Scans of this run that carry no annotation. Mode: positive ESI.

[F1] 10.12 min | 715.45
100.94[23.9],
159.73[22.8],
226.61[61.9],
228.73[30.0],
238.73[25.4],
242.57[23.4],
250.73[24.4],
256.73[24.4],
278.68[35.0],
296.65[71.0],
308.71[22.8],
322.65[28.4],
323.79[22.3],
334.72[41.6],
346.67[23.4],
354.63[24.9],
362.41[22.3],
390.69[39.6],
419.60[25.9],
423.64[24.9],
448.28[22.3],
455.62[23.4],
556.68[45.7],
559.66[22.3],
580.59[22.3],
585.61[25.9],
644.56[22.8],
646.50[40.1],
647.50[38.1],
661.47[34.0],
707.97[23.4],
712.49[43.1],
712.52[35.5],
712.55[23.4],
713.36[26.4],
715.45[100.0]

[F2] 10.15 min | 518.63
91.50[9.4],
129.97[6.6],
139.87[7.2],
158.73[8.9],
180.79[6.5],
188.86[8.6],
234.78[8.0],
236.79[7.2],
247.77[8.2],
270.55[6.6],
309.98[6.8],
353.32[7.9],
357.16[9.9],
384.62[9.1],
414.61[7.0],
432.68[7.3],
452.44[7.3],
473.71[7.9],
476.65[8.2],
477.57[8.0],
477.79[7.0],
488.58[7.2],
500.53[7.0],
514.60[7.0],
514.64[10.3],
514.68[7.3],
515.38[7.3],
515.63[7.5],
515.69[10.5],
516.43[9.2],
516.50[8.0],
516.56[7.9],
516.63[10.5],
516.69[11.3],
518.55[28.1],
518.63[100.0]

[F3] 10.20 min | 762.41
108.94[17.3],
135.92[17.7],
141.08[18.5],
158.73[20.8],
159.88[17.7],
163.77[26.9],
178.80[19.6],
184.79[17.3],
210.78[17.7],
210.82[17.3],
216.59[16.9],
226.62[75.8],
249.82[20.8],
264.53[18.1],
277.86[18.5],
288.73[21.5],
335.72[17.7],
362.39[27.7],
362.61[17.3],
366.76[23.5],
375.75[18.1],
386.73[18.8],
387.78[19.2],
422.24[21.5],
444.71[18.8],
445.72[18.5],
482.65[17.7],
648.60[18.1],
757.40[17.3],
758.37[17.7],
759.37[21.5],
760.40[25.4],
760.46[100.0],
762.34[28.5],
762.39[79.6],
762.53[32.7]

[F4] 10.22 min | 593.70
148.87[12.8],
160.83[12.6],
192.79[10.2],
204.82[10.9],
234.78[17.2],
235.97[10.9],
246.84[12.1],
255.89[14.0],
256.59[14.3],
260.86[10.2],
262.87[11.6],
282.84[75.3],
283.84[10.4],
283.88[15.7],
284.88[10.2],
311.86[21.8],
312.87[10.7],
320.33[11.9],
336.14[11.9],
337.84[20.8],
339.85[10.9],
355.83[12.1],
362.38[10.7],
362.77[9.9],
416.76[11.6],
447.64[10.2],
533.61[10.9],
557.22[11.1],
572.85[11.1],
572.93[10.2],
589.67[12.3],
590.54[29.5],
590.62[12.8],
590.67[23.0],
591.54[32.7],
593.70[100.0]

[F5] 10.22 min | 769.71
50.30[9.4],
102.73[8.9],
123.91[11.7],
139.85[9.8],
160.84[8.3],
170.53[8.1],
171.05[10.7],
183.81[9.4],
210.95[8.3],
226.62[100.0],
228.63[8.7],
234.81[9.3],
261.69[8.0],
262.70[11.5],
268.71[15.4],
274.83[8.7],
294.50[8.5],
306.65[8.3],
332.74[8.3],
362.39[15.6],
381.65[11.1],
404.70[8.3],
409.75[12.4],
412.04[8.1],
430.28[34.3],
569.69[9.4],
613.68[8.3],
627.62[10.0],
709.46[11.7],
733.31[8.3],
765.38[8.5],
766.35[10.2],
766.44[16.1],
767.39[11.7],
767.65[8.3],
769.44[9.3]

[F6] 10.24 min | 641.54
132.87[21.7],
139.30[17.8],
144.84[18.5],
162.83[25.9],
163.91[15.7],
166.82[16.8],
180.78[25.5],
184.87[15.7],
208.77[47.9],
212.76[55.6],
228.73[16.1],
229.85[17.5],
248.75[18.5],
250.75[17.1],
252.70[100.0],
253.70[16.4],
282.84[16.4],
283.89[21.3],
308.67[43.4],
310.83[16.1],
312.72[16.4],
342.69[16.8],
354.38[16.4],
357.66[15.7],
416.58[15.7],
436.22[19.6],
443.77[16.8],
562.54[15.7],
572.67[17.8],
584.62[16.1],
637.66[26.6],
638.43[19.6],
638.51[22.4],
638.54[18.2],
638.67[18.9],
641.63[17.5]

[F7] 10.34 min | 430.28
54.55[35.0],
74.16[17.1],
86.76[27.3],
134.80[36.7],
138.87[40.2],
158.73[100.0],
159.09[13.7],
159.79[32.5],
160.26[12.0],
161.08[25.7],
190.82[32.5],
214.78[23.9],
226.61[52.1],
227.62[29.9],
271.52[37.6],
290.73[10.3],
302.67[28.2],
304.72[35.9],
312.70[35.0],
316.69[8.5],
344.75[8.5],
350.43[20.5],
358.61[26.5],
358.66[28.2],
370.68[21.4],
372.62[29.1],
385.60[35.9],
428.63[34.2],
428.71[31.6],
430.62[63.2],
430.66[27.3]

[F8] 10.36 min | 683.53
118.91[33.3],
144.84[16.3],
161.79[16.3],
162.87[18.6],
163.76[21.7],
168.80[19.0],
177.83[16.7],
197.79[17.1],
224.75[54.6],
225.74[16.3],
226.61[19.8],
242.72[14.7],
274.47[15.5],
310.66[17.4],
324.80[15.9],
328.71[19.4],
354.70[14.3],
366.70[14.3],
416.13[22.9],
475.59[14.3],
523.71[26.0],
527.71[16.7],
529.26[15.9],
540.69[14.3],
541.69[100.0],
542.69[60.8],
544.71[15.1],
558.64[14.3],
559.69[18.2],
612.99[17.8],
626.60[16.7],
679.45[37.6],
679.60[26.4],
683.32[15.5],
683.41[18.2],
683.61[26.4]

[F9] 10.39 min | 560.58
140.85[12.3],
143.86[16.3],
150.85[10.3],
162.91[10.6],
216.59[10.8],
226.62[12.6],
234.78[11.6],
258.82[13.5],
269.74[10.8],
271.84[10.8],
275.82[12.3],
336.66[19.0],
343.90[11.3],
348.72[10.6],
380.70[11.1],
415.86[14.3],
428.75[11.6],
429.55[10.1],
434.59[10.6],
448.62[39.2],
449.62[18.2],
450.64[12.3],
461.70[10.6],
514.49[11.1],
527.09[12.3],
541.33[10.3],
556.66[14.5],
557.48[13.8],
557.56[15.8],
557.67[28.1],
558.56[18.7],
558.66[14.5],
558.68[15.0],
560.50[16.7],
560.58[100.0],
560.67[10.6]

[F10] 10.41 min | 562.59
48.70[11.1],
81.80[11.8],
87.29[12.5],
108.94[10.9],
118.91[10.2],
131.25[11.1],
144.89[13.2],
146.91[10.7],
162.91[10.0],
180.85[10.7],
184.86[10.0],
214.81[10.9],
226.61[53.0],
233.52[10.2],
258.83[10.7],
268.76[10.2],
273.87[10.2],
283.88[11.1],
330.72[10.2],
356.64[13.7],
378.68[13.2],
448.62[18.1],
461.72[10.0],
470.66[11.6],
492.66[25.0],
493.68[17.6],
498.71[10.0],
530.09[11.1],
558.61[10.9],
558.68[11.6],
559.64[10.0],
560.58[20.1],
560.76[11.6],
562.48[10.9],
562.54[37.5],
562.59[100.0]

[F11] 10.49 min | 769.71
98.84[9.5],
158.73[12.1],
175.55[9.1],
222.74[9.1],
223.05[9.3],
223.23[9.5],
226.62[100.0],
246.80[8.6],
249.74[11.5],
263.80[8.8],
291.84[8.6],
294.51[18.9],
295.51[15.6],
308.68[9.3],
319.67[8.8],
340.72[9.1],
362.39[34.6],
377.71[9.3],
420.63[28.6],
421.63[9.3],
430.28[33.5],
476.61[14.6],
477.61[13.8],
479.04[9.7],
493.24[8.6],
597.56[9.3],
655.51[9.3],
702.47[9.3],
707.45[9.3],
713.50[8.6],
765.89[9.1],
766.44[11.3],
766.46[11.3],
766.61[14.0],
767.45[11.7],
769.46[9.3]

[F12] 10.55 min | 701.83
63.50[5.8],
97.78[5.5],
158.73[10.1],
160.83[5.0],
220.57[6.5],
226.62[100.0],
227.62[7.2],
264.86[4.9],
276.74[4.6],
294.51[11.2],
316.78[6.0],
324.80[4.9],
356.70[6.2],
358.80[4.6],
362.39[20.8],
373.76[5.0],
430.28[6.0],
430.70[4.6],
432.72[5.2],
470.40[4.6],
473.62[5.1],
545.68[5.0],
547.72[6.2],
557.69[4.6],
570.02[6.0],
626.62[4.6],
644.58[5.2],
698.40[4.6],
698.47[9.9],
698.56[6.8],
698.94[4.7],
699.40[4.8],
699.47[5.9],
699.56[14.2],
701.51[11.4],
701.58[7.2]

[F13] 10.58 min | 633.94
45.23[6.9],
137.25[7.6],
158.73[17.2],
159.73[7.2],
167.51[7.5],
180.81[7.6],
206.80[7.2],
224.81[7.9],
226.62[100.0],
261.72[6.7],
273.07[6.7],
293.77[6.6],
362.39[16.8],
362.64[7.2],
446.69[7.8],
473.62[7.8],
500.73[7.9],
539.74[7.3],
541.43[7.5],
556.00[6.7],
572.66[8.4],
575.57[6.9],
575.65[7.2],
576.59[6.9],
587.58[9.4],
588.57[6.7],
596.65[7.3],
598.00[8.2],
629.61[10.8],
630.47[7.3],
630.53[6.7],
630.59[9.9],
631.58[8.4],
633.64[13.7],
633.70[7.3],
634.33[7.8]

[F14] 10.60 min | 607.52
140.85[9.3],
152.86[10.7],
158.72[9.3],
162.35[9.1],
163.84[7.7],
178.80[8.6],
206.79[10.2],
236.80[9.8],
250.76[10.4],
289.76[10.0],
298.72[8.8],
305.82[8.2],
307.70[9.3],
323.66[7.0],
328.00[8.6],
379.63[10.4],
391.67[7.9],
410.06[9.3],
435.74[8.6],
474.62[8.4],
490.60[8.4],
511.14[7.7],
528.65[7.9],
528.71[7.9],
565.64[13.4],
575.23[7.9],
576.98[11.3],
602.57[8.2],
603.56[8.2],
604.53[11.1],
604.59[10.2],
604.82[8.2],
605.48[7.3],
605.51[10.7],
605.64[9.3],
607.52[100.0]

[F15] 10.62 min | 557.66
108.90[26.9],
116.91[30.5],
154.84[16.1],
156.86[17.7],
158.73[14.1],
160.89[14.1],
180.78[49.4],
225.82[23.3],
226.62[17.7],
274.72[18.9],
282.84[18.9],
291.36[14.5],
299.87[20.1],
308.46[14.5],
310.83[43.4],
311.84[17.7],
318.72[19.3],
375.78[19.7],
447.67[17.7],
453.74[14.5],
458.58[14.1],
458.71[14.5],
460.59[14.1],
482.54[16.1],
495.55[14.5],
496.73[17.7],
500.76[14.5],
526.46[19.7],
533.57[16.1],
553.60[15.3],
554.66[41.4],
555.67[23.3],
556.07[16.9],
557.59[16.9],
557.66[100.0],
557.98[16.9]

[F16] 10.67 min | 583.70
45.25[13.1],
80.98[9.1],
82.48[10.8],
121.90[12.0],
168.84[12.2],
183.90[11.1],
200.30[9.4],
266.17[8.8],
282.84[65.8],
282.89[19.9],
297.87[14.0],
308.67[12.8],
310.83[100.0],
311.84[31.1],
338.67[8.8],
341.72[13.1],
380.60[9.4],
404.61[7.7],
418.77[12.8],
473.60[17.7],
496.55[8.3],
517.85[7.7],
524.53[9.1],
529.59[8.3],
529.63[10.5],
573.58[8.0],
579.62[13.4],
580.50[9.4],
580.60[8.8],
581.50[8.5],
581.61[8.0],
581.72[8.8],
583.53[12.0],
583.60[8.3],
583.69[33.1],
583.76[11.7]

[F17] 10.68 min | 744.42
56.17[30.1],
134.92[19.9],
147.78[22.4],
154.59[29.1],
165.84[19.9],
183.80[86.7],
191.26[19.4],
206.83[20.9],
216.80[22.4],
309.67[20.9],
332.76[25.0],
339.81[28.1],
352.78[27.5],
364.76[18.9],
366.78[31.6],
377.76[20.4],
388.63[19.9],
392.73[21.4],
426.12[23.5],
449.57[24.5],
455.54[20.4],
472.73[23.0],
483.09[28.1],
514.65[20.4],
572.69[19.4],
588.70[26.5],
589.68[19.9],
589.71[24.0],
592.13[26.5],
600.64[21.4],
652.63[21.4],
676.48[20.4],
740.37[19.4],
742.55[28.6],
744.42[100.0],
744.49[19.9]

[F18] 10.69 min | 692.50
64.51[5.3],
104.83[6.9],
121.60[5.6],
158.72[5.3],
226.65[5.7],
271.79[6.0],
282.56[7.5],
324.80[5.3],
325.81[5.8],
325.85[6.2],
326.81[6.1],
339.78[5.6],
344.20[7.4],
363.72[9.4],
365.73[5.8],
374.74[5.4],
379.18[7.2],
408.68[6.2],
434.61[5.4],
447.63[5.4],
492.86[5.4],
496.33[6.8],
531.71[5.3],
538.79[5.7],
547.69[6.1],
606.51[6.4],
626.60[5.7],
687.58[6.0],
688.36[6.8],
688.52[5.4],
689.49[5.4],
690.43[5.8],
690.49[10.7],
690.50[5.7],
692.42[7.5],
692.50[100.0]

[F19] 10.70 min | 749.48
124.82[22.9],
163.76[41.0],
182.85[33.1],
184.81[28.3],
218.81[21.1],
226.63[34.3],
262.74[20.5],
278.87[19.3],
279.70[22.3],
302.71[21.1],
306.63[27.7],
367.77[19.3],
380.60[25.3],
388.72[23.5],
398.59[27.1],
413.11[39.8],
474.61[26.5],
502.70[20.5],
529.70[33.7],
548.61[27.1],
560.65[27.1],
588.62[20.5],
598.59[24.7],
626.65[19.9],
630.60[27.1],
687.49[24.1],
690.41[28.3],
706.44[20.5],
708.47[40.4],
736.93[25.3],
744.48[25.9],
745.43[34.3],
745.55[22.3],
746.38[21.1],
746.46[28.3],
749.48[100.0]

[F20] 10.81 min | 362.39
61.78[14.4],
66.84[15.9],
67.07[5.3],
119.24[13.3],
125.15[13.3],
158.51[18.6],
158.73[100.0],
158.83[3.4],
204.28[6.4],
217.66[12.9],
220.82[14.4],
223.02[11.7],
226.57[15.9],
226.61[29.6],
234.78[12.1],
252.82[9.1],
260.64[10.2],
261.76[20.8],
274.72[14.8],
276.75[11.4],
289.75[11.7],
295.72[10.2],
303.70[11.0],
304.73[10.2],
340.62[16.7],
345.21[6.4],
359.66[15.5],
360.62[12.5],
360.63[10.2],
360.64[9.5],
360.69[12.1],
360.73[30.3],
360.80[9.5],
362.66[36.7],
362.70[9.1],
362.74[11.4]

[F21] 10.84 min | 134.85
46.22[38.2],
93.91[44.7],
103.90[36.6],
105.90[26.0],
117.89[32.5],
119.90[48.0],
120.90[31.7],
120.91[100.0],
121.91[29.3],
122.77[31.7]

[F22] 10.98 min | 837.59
61.18[13.5],
175.29[12.4],
210.28[10.6],
213.69[11.9],
223.61[10.8],
226.59[42.6],
228.68[11.4],
250.69[10.3],
272.75[13.2],
294.47[21.4],
295.47[10.6],
296.49[15.9],
362.35[38.6],
370.57[10.8],
395.32[10.6],
430.23[100.0],
430.29[10.8],
431.23[12.2],
432.23[10.8],
464.49[11.4],
474.67[10.6],
499.10[16.1],
504.46[10.6],
508.43[11.6],
510.49[11.4],
524.25[10.6],
566.00[10.3],
609.53[11.1],
646.60[11.6],
701.76[13.8],
723.58[11.4],
758.27[10.3],
771.30[13.2],
772.35[13.8],
819.42[12.2],
833.41[10.3]

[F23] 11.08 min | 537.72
158.73[7.7],
168.90[6.3],
180.82[7.7],
180.97[7.0],
186.46[7.2],
194.85[8.6],
200.66[8.6],
204.73[6.9],
226.61[14.9],
230.58[6.9],
232.59[8.4],
251.89[15.8],
252.87[6.0],
252.90[9.6],
255.88[6.2],
256.89[7.7],
260.19[7.6],
263.88[100.0],
264.88[24.2],
281.86[12.2],
282.86[11.7],
296.73[6.3],
312.70[7.4],
346.81[6.9],
347.67[9.9],
359.62[6.3],
438.14[8.9],
468.66[8.1],
488.52[7.6],
490.79[6.5],
504.76[7.0],
533.62[6.7],
534.56[6.5],
534.58[7.2],
534.60[12.9],
535.56[6.3]

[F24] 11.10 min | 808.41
78.77[21.4],
89.63[20.4],
129.96[30.1],
158.74[23.8],
182.79[21.4],
183.80[77.2],
226.62[53.4],
240.84[25.7],
243.58[23.8],
244.56[21.4],
264.55[23.8],
278.67[35.9],
294.50[24.3],
297.66[35.9],
324.62[35.0],
352.64[21.4],
362.39[24.8],
400.36[24.3],
437.55[24.8],
464.53[29.6],
464.62[26.7],
482.58[27.2],
496.46[24.8],
633.98[24.8],
707.65[22.8],
767.38[20.9],
803.35[32.0],
803.39[22.8],
803.41[23.8],
804.33[46.1],
805.33[72.8],
805.42[29.6],
806.42[40.8],
806.53[22.3],
806.57[27.7],
808.41[100.0]

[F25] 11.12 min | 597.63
124.29[11.7],
146.22[10.5],
158.73[10.1],
174.67[8.1],
224.71[7.5],
226.62[25.3],
254.76[7.5],
255.89[17.0],
270.75[7.1],
282.84[9.1],
310.84[10.5],
322.68[8.1],
326.73[8.3],
337.84[17.6],
340.46[9.3],
382.34[8.3],
388.92[8.9],
398.43[9.3],
406.48[7.3],
443.66[7.7],
459.67[7.3],
529.69[9.7],
577.73[7.9],
579.20[7.5],
593.45[7.1],
593.69[9.5],
594.49[15.2],
594.71[10.1],
595.38[11.7],
595.48[8.5],
595.60[7.9],
595.71[13.8],
595.73[16.0],
597.44[9.1],
597.53[12.3],
597.63[100.0]

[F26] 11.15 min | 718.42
46.73[11.5],
60.13[12.6],
91.82[12.3],
104.91[12.3],
116.90[11.0],
206.59[11.5],
218.81[13.6],
226.62[21.3],
248.81[11.5],
311.46[11.8],
312.48[11.5],
325.79[19.7],
332.50[11.0],
362.39[18.6],
373.79[12.6],
392.72[13.4],
414.79[13.4],
430.28[11.5],
435.25[11.8],
447.24[14.2],
486.61[12.3],
546.11[13.6],
639.78[13.4],
645.67[11.8],
646.60[65.9],
647.35[11.3],
647.59[20.2],
648.59[14.4],
649.60[20.2],
663.49[11.3],
714.45[17.3],
716.46[29.1],
716.48[13.4],
718.35[11.3],
718.42[100.0],
718.49[32.0]

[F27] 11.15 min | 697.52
114.66[9.4],
129.90[8.7],
134.43[12.2],
134.68[10.2],
137.22[9.6],
152.86[8.7],
160.82[15.6],
180.78[15.0],
180.82[10.2],
195.55[12.6],
206.76[19.5],
207.77[8.5],
208.77[19.5],
224.76[8.9],
226.62[29.1],
234.71[21.4],
252.70[100.0],
253.70[26.4],
258.08[9.1],
262.73[9.3],
270.69[9.1],
280.73[10.4],
308.68[47.6],
327.66[11.0],
333.71[9.1],
421.71[8.5],
438.64[8.7],
479.28[9.3],
541.77[13.2],
638.57[8.7],
638.68[10.0],
639.52[9.4],
645.65[10.2],
692.49[13.2],
693.53[8.7],
697.61[13.2]

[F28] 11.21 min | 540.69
134.80[63.8],
150.81[23.8],
158.73[20.0],
178.73[23.8],
192.83[31.2],
197.69[19.4],
198.80[21.3],
202.77[30.0],
214.36[27.5],
225.05[40.0],
226.61[27.5],
256.87[18.8],
263.87[26.9],
270.58[26.2],
284.86[19.4],
310.49[21.3],
310.83[51.3],
327.86[28.8],
392.62[22.5],
454.68[27.5],
464.15[28.1],
468.62[28.8],
536.59[28.8],
537.55[21.3],
537.61[20.6],
537.66[20.6],
538.46[41.9],
538.54[21.9],
538.68[50.0],
539.07[25.6],
540.32[24.4],
540.43[27.5],
540.52[24.4],
540.62[25.0],
540.69[100.0],
540.75[23.8]

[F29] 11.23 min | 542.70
102.05[10.5],
110.84[10.8],
116.92[15.5],
134.81[12.3],
156.87[15.2],
189.36[12.3],
220.79[16.7],
226.61[10.8],
242.75[9.9],
255.89[11.1],
263.73[10.8],
266.73[11.7],
310.83[10.8],
312.00[15.5],
326.05[13.5],
355.36[12.0],
406.64[14.6],
414.28[13.2],
418.64[15.8],
456.73[10.5],
482.72[9.9],
484.59[12.3],
521.66[15.5],
524.67[10.5],
526.66[10.8],
538.68[14.0],
539.67[14.6],
539.69[9.9],
539.73[27.8],
540.53[13.7],
540.58[13.5],
540.69[11.7],
542.59[12.3],
542.63[18.4],
542.71[100.0],
542.77[21.4]

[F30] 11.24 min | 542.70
50.38[11.2],
120.92[9.6],
132.79[10.1],
134.81[8.3],
135.91[9.2],
140.75[8.7],
158.73[12.8],
187.79[8.3],
199.94[8.5],
200.65[11.2],
209.06[11.0],
248.78[8.7],
255.88[10.8],
270.57[8.7],
282.84[9.2],
310.83[8.7],
330.70[9.4],
342.61[9.4],
360.70[11.0],
393.65[7.8],
406.61[7.8],
428.96[8.7],
454.65[12.2],
491.11[11.0],
521.76[8.3],
526.67[8.3],
538.55[13.3],
538.78[8.3],
539.52[8.0],
539.73[9.4],
540.46[9.9],
540.54[9.4],
540.69[40.6],
540.74[8.5],
542.59[13.5],
542.70[100.0]

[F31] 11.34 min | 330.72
58.96[30.6],
98.83[4.5],
138.95[49.6],
239.91[37.8],
290.74[39.6],
291.54[27.0],
325.36[25.2],
327.69[30.6],
328.74[19.8],
330.72[100.0],
330.99[17.1]

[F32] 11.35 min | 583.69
90.84[28.6],
94.94[20.5],
108.94[17.8],
117.14[20.0],
119.63[23.8],
174.68[18.9],
178.83[22.2],
196.83[20.0],
197.77[28.6],
217.80[28.1],
224.74[21.1],
226.61[18.9],
236.78[18.4],
242.57[21.6],
243.23[18.9],
243.59[21.1],
282.84[73.5],
283.84[24.9],
297.87[20.5],
307.25[20.0],
310.03[18.9],
310.83[100.0],
311.84[58.4],
312.85[17.8],
313.74[18.4],
315.85[21.6],
401.65[22.2],
484.56[23.2],
515.57[19.5],
530.64[18.9],
580.38[19.5],
580.42[24.9],
580.49[69.7],
583.70[40.6],
583.77[18.9],
584.01[21.1]

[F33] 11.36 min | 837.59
70.04[26.0],
85.07[22.7],
97.58[23.2],
115.20[24.3],
118.03[25.4],
118.58[22.7],
127.85[26.5],
142.35[22.7],
172.83[28.6],
173.83[33.5],
174.79[21.1],
174.87[37.8],
178.85[22.7],
183.81[22.7],
226.61[82.7],
292.24[23.2],
294.51[24.9],
304.39[21.1],
304.73[22.7],
344.67[22.7],
362.39[84.3],
362.49[21.6],
378.65[22.2],
380.76[23.8],
403.71[22.7],
429.73[21.6],
430.27[100.0],
433.78[26.0],
498.16[41.1],
499.15[22.2],
619.62[21.6],
667.52[28.6],
702.48[23.8],
712.51[23.2],
833.37[35.1],
837.38[22.2]

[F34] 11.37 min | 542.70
134.80[29.8],
135.81[37.6],
175.21[29.8],
218.78[28.4],
226.62[63.8],
228.61[31.2],
255.79[33.3],
255.88[56.7],
258.64[26.2],
260.81[31.9],
262.74[36.2],
262.77[27.0],
273.87[28.4],
302.85[29.8],
311.84[31.2],
399.67[31.2],
414.73[42.6],
474.71[25.5],
484.69[27.7],
502.59[28.4],
522.75[25.5],
531.18[48.9],
533.74[25.5],
535.99[27.7],
538.42[27.7],
538.53[29.1],
539.73[24.8],
540.05[31.2],
540.54[39.0],
540.66[27.7],
540.71[64.6],
542.49[25.5],
542.56[27.7],
542.62[31.9],
542.65[28.4],
542.70[100.0]

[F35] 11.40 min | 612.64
120.92[8.6],
129.96[8.8],
158.72[7.3],
182.87[10.0],
234.82[12.7],
262.70[7.9],
263.88[7.3],
270.57[8.6],
274.69[6.9],
282.84[19.8],
300.82[9.0],
312.81[8.8],
318.75[12.3],
324.69[7.9],
341.80[7.3],
344.69[10.0],
376.52[7.5],
378.54[7.7],
476.61[7.1],
478.53[8.1],
491.53[6.9],
500.72[8.4],
511.31[7.1],
516.64[8.3],
540.63[7.1],
550.53[7.7],
556.81[7.5],
558.69[8.6],
565.42[6.9],
568.59[6.9],
610.41[7.1],
610.45[11.1],
610.64[15.6],
612.49[6.9],
612.54[6.9],
612.64[100.0]

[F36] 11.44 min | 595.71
109.08[14.3],
110.96[15.7],
126.80[20.6],
190.86[14.3],
205.75[12.9],
214.75[17.4],
220.79[13.9],
225.79[16.0],
226.61[19.2],
230.76[14.3],
245.71[12.9],
252.72[14.3],
254.56[14.3],
258.74[12.5],
260.87[14.3],
282.75[13.9],
282.84[13.2],
310.67[14.3],
310.83[12.9],
311.86[36.6],
312.86[12.9],
319.60[12.9],
337.84[13.9],
339.81[12.9],
340.60[17.1],
340.85[13.2],
380.72[17.1],
400.71[12.9],
479.63[12.5],
495.71[15.7],
552.70[17.1],
572.52[15.3],
591.54[15.7],
593.60[18.8],
593.70[20.2],
595.71[100.0]

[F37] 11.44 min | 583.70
89.47[11.0],
95.52[13.4],
106.79[13.1],
133.88[13.6],
155.78[11.0],
158.73[14.0],
162.83[13.1],
164.84[12.5],
199.82[11.0],
206.86[13.4],
220.83[13.6],
226.62[12.2],
229.38[18.7],
242.56[11.3],
244.56[12.2],
250.31[11.6],
250.71[11.9],
282.84[56.4],
283.67[15.1],
283.84[20.5],
290.73[12.5],
297.86[11.3],
298.53[12.5],
310.83[100.0],
311.88[11.3],
372.67[14.5],
428.68[12.8],
431.00[12.2],
444.14[14.2],
446.59[14.2],
498.75[14.2],
513.58[13.6],
555.99[11.3],
580.68[21.7],
581.52[14.8],
583.69[23.1]

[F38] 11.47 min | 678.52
132.38[15.0],
156.87[14.4],
162.87[14.7],
176.90[12.6],
180.86[14.1],
226.61[21.2],
227.61[14.1],
232.69[13.8],
256.74[15.3],
270.58[28.2],
270.71[14.4],
316.70[13.5],
328.76[13.5],
360.68[15.3],
365.40[15.3],
366.67[13.5],
387.64[14.1],
408.54[14.1],
452.63[12.6],
506.58[13.5],
541.67[21.8],
541.73[12.9],
542.66[14.4],
546.69[19.3],
550.51[16.3],
551.51[15.3],
572.62[15.6],
592.50[13.2],
606.48[26.4],
607.50[17.8],
608.43[16.0],
675.62[17.5],
676.47[18.1],
678.45[23.0],
678.52[100.0],
678.63[16.6]

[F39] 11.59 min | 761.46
158.73[28.2],
162.87[17.4],
183.80[16.7],
186.96[17.7],
217.73[12.8],
226.62[26.9],
286.53[16.4],
337.68[15.1],
352.38[30.2],
360.62[13.1],
362.38[12.5],
363.66[12.5],
364.76[16.4],
365.78[16.1],
366.78[18.4],
386.72[30.2],
391.70[13.1],
420.26[21.3],
422.26[12.5],
430.28[13.1],
498.19[13.8],
576.02[15.4],
586.53[14.4],
603.57[15.4],
604.55[14.8],
618.63[13.1],
641.62[14.4],
693.66[12.8],
756.50[13.8],
757.34[12.8],
757.46[14.1],
757.55[18.0],
758.45[13.4],
758.85[16.7],
759.41[15.7],
761.46[100.0]

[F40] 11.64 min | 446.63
106.79[24.4],
107.81[17.1],
122.30[23.9],
132.90[16.6],
149.86[15.6],
158.73[17.6],
176.75[27.3],
178.73[32.7],
186.82[12.7],
219.53[20.0],
233.76[26.8],
258.64[16.6],
288.72[19.0],
296.44[24.4],
320.50[21.5],
340.68[13.7],
352.71[19.5],
358.77[12.2],
372.69[13.7],
376.72[14.6],
384.74[14.6],
400.63[20.0],
402.63[18.0],
402.68[13.7],
431.72[16.1],
442.68[13.2],
443.69[17.1],
443.79[17.1],
444.55[14.6],
444.59[31.2],
444.64[31.7],
444.70[55.1],
446.63[100.0],
446.68[20.5],
446.69[15.1],
446.72[17.6]

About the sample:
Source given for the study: Bryozoans and Tunicates
MS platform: maXis
Preparation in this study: Extracted with ethyl acetate and methanol; UPLC-MS/MS on a Bruker maXis qTOF.
Study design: Benthic interaction samples (mostly bryozoans and tunicates) were collected from ARMS plates in Moorea.
Method: UPLC-MS/MS qTOF maXis
Setting: ARMS plates, Moorea, Pacific Ocean
Extract: ethyl acetate and methanol
Dataset: Moorea Interactions 2014 UPLC-MS/MS qTOF Maxis
MassIVE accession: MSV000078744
